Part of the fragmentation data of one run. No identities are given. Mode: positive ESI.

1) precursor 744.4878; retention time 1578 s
    226.9519;15
    309.2790;36
    687.5644;25
    714.4890;118
    714.9920;39
    744.4890;1000

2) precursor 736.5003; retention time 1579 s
    309.2792;87
    310.2826;23
    736.5005;1000

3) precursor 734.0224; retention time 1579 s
    67.0539;22
    69.0696;44
    81.0697;22
    83.0852;36
    95.0855;34
    97.1011;23
    265.2522;22
    271.1508;27
    309.2787;1000
    310.2822;210
    311.2842;28
    393.2101;21
    701.4794;21
    734.0239;69

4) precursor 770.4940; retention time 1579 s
    727.4808;34
    736.5010;1000
    737.0034;865
    737.5045;406
    738.0063;142
    738.5081;40

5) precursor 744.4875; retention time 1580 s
    309.2798;33
    714.4869;77
    714.9913;20
    742.0289;13
    742.5049;17
    744.4875;1000

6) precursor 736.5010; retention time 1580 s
    309.2791;93
    310.2823;23
    736.5005;1000

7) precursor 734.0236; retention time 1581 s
    69.0696;42
    81.0694;27
    83.0849;31
    95.0856;34
    97.1014;25
    265.2525;23
    271.1514;25
    309.2789;1000
    310.2826;216
    311.2855;31
    353.3050;21
    734.0228;51

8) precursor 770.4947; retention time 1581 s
    727.4813;25
    736.5014;1000
    737.0034;859
    737.5047;400
    738.0071;143
    738.5072;32

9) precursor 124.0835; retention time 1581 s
    62.9285;56
    64.9268;74
    77.0382;28
    79.0542;38
    82.0648;13
    83.0600;52
    106.0651;48
    107.0727;24
    121.0882;14
    121.9659;21
    122.0964;521
    124.0869;1000

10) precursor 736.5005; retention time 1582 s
    309.2788;104
    310.2822;29
    736.5012;1000

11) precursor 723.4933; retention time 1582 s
    70.0651;6
    110.0965;6
    173.1284;5
    283.2630;30
    284.2673;7
    309.2797;38
    310.2818;8
    665.5833;27
    666.5867;9
    721.5079;7
    723.4939;1000

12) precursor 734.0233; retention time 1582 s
    67.0541;21
    69.0696;41
    81.0693;31
    83.0855;31
    95.0856;35
    265.2525;22
    271.1524;24
    309.2791;1000
    310.2827;219
    311.2851;24
    734.0245;58

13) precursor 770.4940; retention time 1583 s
    736.5024;1000
    737.0038;825
    737.5056;403
    738.0071;140
    738.5092;34

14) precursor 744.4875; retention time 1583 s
    309.2786;28
    714.4893;60
    714.9881;22
    744.4890;1000

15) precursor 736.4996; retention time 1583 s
    309.2788;99
    310.2825;24
    736.5013;1000

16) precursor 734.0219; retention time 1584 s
    67.0540;21
    69.0697;38
    81.0696;37
    83.0853;37
    93.0701;21
    95.0853;34
    97.1012;22
    109.1011;21
    265.2532;26
    271.1510;24
    309.2792;1000
    310.2823;239
    311.2856;24
    393.2097;23
    731.4825;21
    734.0250;59

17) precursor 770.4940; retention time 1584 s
    736.5009;1000
    737.0024;865
    737.5038;394
    738.0068;143
    738.5068;36

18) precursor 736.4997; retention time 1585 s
    309.2789;76
    310.2817;19
    736.5013;1000

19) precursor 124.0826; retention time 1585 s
    62.9286;109
    64.9269;135
    77.0385;66
    79.0540;73
    82.0654;38
    83.0603;102
    106.0652;94
    107.0728;54
    121.0886;25
    121.9664;39
    122.0966;1000

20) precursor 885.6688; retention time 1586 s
    885.6725;1000

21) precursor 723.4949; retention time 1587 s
    110.0963;5
    283.2639;37
    284.2668;8
    309.2795;34
    310.2828;8
    665.5835;15
    666.5859;6
    721.5142;6
    723.4947;1000

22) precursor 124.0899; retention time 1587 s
    62.9287;45
    64.9269;60
    77.0382;21
    79.0539;31
    82.0646;23
    83.0602;46
    106.0649;49
    107.0721;26
    120.0806;11
    121.0885;15
    121.9662;18
    122.0966;477
    124.0870;1000

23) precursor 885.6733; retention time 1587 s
    885.6722;1000

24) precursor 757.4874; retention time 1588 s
    309.2799;71
    723.4939;1000
    723.9958;832
    724.4980;375
    724.9969;138
    725.5001;35
    755.5417;43

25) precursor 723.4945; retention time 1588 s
    70.0651;5
    110.0960;7
    283.2637;36
    284.2673;8
    309.2792;27
    310.2825;7
    665.5811;19
    666.5836;7
    723.4933;1000

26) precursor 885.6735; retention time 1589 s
    885.6721;1000

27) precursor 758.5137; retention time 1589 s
    309.2805;40
    723.4937;447
    723.9950;426
    724.4951;161
    724.9980;60
    756.5316;24
    758.5146;1000

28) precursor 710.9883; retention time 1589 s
    309.2790;59
    710.9879;1000

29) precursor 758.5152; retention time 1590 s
    309.2785;33
    723.4929;142
    723.9952;127
    724.4965;75
    724.9991;21
    758.5146;1000

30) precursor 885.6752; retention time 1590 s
    885.6713;1000

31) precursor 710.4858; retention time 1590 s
    309.2785;49
    651.5669;45
    708.4611;45
    708.4955;88
    710.4870;1000

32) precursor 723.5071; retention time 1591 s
    70.0646;474
    110.0967;480
    116.0709;290
    173.1288;254
    283.2638;1000
    309.2777;688
    665.5818;846
    666.5851;458
    721.5103;490

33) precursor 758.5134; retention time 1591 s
    309.2793;33
    310.2815;13
    723.4939;46
    723.9948;42
    724.4994;22
    724.9969;6
    756.0414;7
    758.5135;1000

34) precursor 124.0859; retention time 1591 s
    62.9288;51
    64.9267;62
    77.0378;22
    79.0538;28
    83.0600;61
    106.0649;42
    107.0715;19
    120.0809;13
    121.0881;14
    121.9661;14
    122.0963;521
    124.0869;1000

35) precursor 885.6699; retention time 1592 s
    885.6713;1000

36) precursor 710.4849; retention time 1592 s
    651.5691;62
    708.4692;63
    710.4855;1000

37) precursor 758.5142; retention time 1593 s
    309.2791;41
    310.2828;12
    723.4935;7
    723.9957;9
    724.4969;5
    756.5390;6
    758.5139;1000

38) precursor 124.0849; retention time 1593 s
    62.9284;58
    64.9267;59
    77.0383;27
    79.0536;27
    82.0650;14
    83.0601;52
    106.0651;40
    107.0725;22
    120.0806;17
    121.0883;13
    121.9656;13
    122.0963;518
    124.0868;1000

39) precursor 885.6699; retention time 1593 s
    885.6720;1000

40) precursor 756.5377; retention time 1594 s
    95.0856;54
    271.1517;63
    309.2785;1000
    310.2825;226
    311.2830;61
    723.4938;122
    723.9950;96
    756.5377;144

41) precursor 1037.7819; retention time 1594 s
    1037.7821;1000

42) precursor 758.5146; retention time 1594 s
    309.2791;45
    310.2825;13
    756.5390;6
    758.5139;1000

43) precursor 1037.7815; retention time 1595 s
    1037.7817;1000

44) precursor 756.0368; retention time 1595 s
    69.0700;39
    81.0694;45
    95.0853;61
    109.1016;37
    271.1520;44
    309.2790;1000
    310.2831;242
    311.2879;41
    723.4937;46
    756.0374;115

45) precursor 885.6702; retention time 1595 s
    885.6729;1000

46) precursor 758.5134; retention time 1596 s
    309.2789;51
    310.2823;13
    756.0373;6
    756.5375;6
    758.5147;1000

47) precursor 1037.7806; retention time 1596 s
    1037.7822;1000

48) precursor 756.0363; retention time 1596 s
    69.0695;57
    81.0691;37
    83.0852;32
    95.0857;43
    97.1013;44
    109.1014;27
    309.2794;1000
    310.2825;225
    315.1784;26
    756.0385;112

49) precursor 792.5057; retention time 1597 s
    758.5147;1000
    759.0161;881
    759.5172;402
    760.0190;150
    760.5187;48
    790.5818;20

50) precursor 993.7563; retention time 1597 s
    993.7558;1000

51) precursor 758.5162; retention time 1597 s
    309.2792;59
    310.2833;14
    758.5154;1000

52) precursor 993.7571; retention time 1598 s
    758.5098;28
    993.7556;1000

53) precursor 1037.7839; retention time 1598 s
    1037.7822;1000

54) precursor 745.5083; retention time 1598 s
    283.2635;27
    309.2793;30
    745.5053;1000

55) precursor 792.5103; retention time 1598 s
    758.5154;1000
    759.0171;913
    759.5186;426
    760.0190;130
    760.5241;42

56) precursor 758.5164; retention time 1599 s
    309.2796;57
    310.2827;15
    758.5148;1000

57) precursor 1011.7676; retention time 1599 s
    1009.7472;19
    1011.7677;1000

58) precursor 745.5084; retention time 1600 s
    283.2636;17
    309.2794;35
    745.5070;1000

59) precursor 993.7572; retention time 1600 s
    758.5156;26
    759.0128;19
    993.7558;1000

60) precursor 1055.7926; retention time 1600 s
    773.5368;26
    1055.7938;1000

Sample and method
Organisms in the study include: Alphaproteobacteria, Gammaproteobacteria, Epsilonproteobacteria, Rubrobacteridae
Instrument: maXis
Preparation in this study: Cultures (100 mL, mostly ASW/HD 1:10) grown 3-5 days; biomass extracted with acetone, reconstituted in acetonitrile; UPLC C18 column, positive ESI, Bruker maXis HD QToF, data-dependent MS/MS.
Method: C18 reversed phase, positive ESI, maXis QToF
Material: bacterial cells
Extract: acetone extract of biomass
Data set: A metabolomics toolbox to assess and compare the metabolic potential of unexplored recalcitrant bacteria
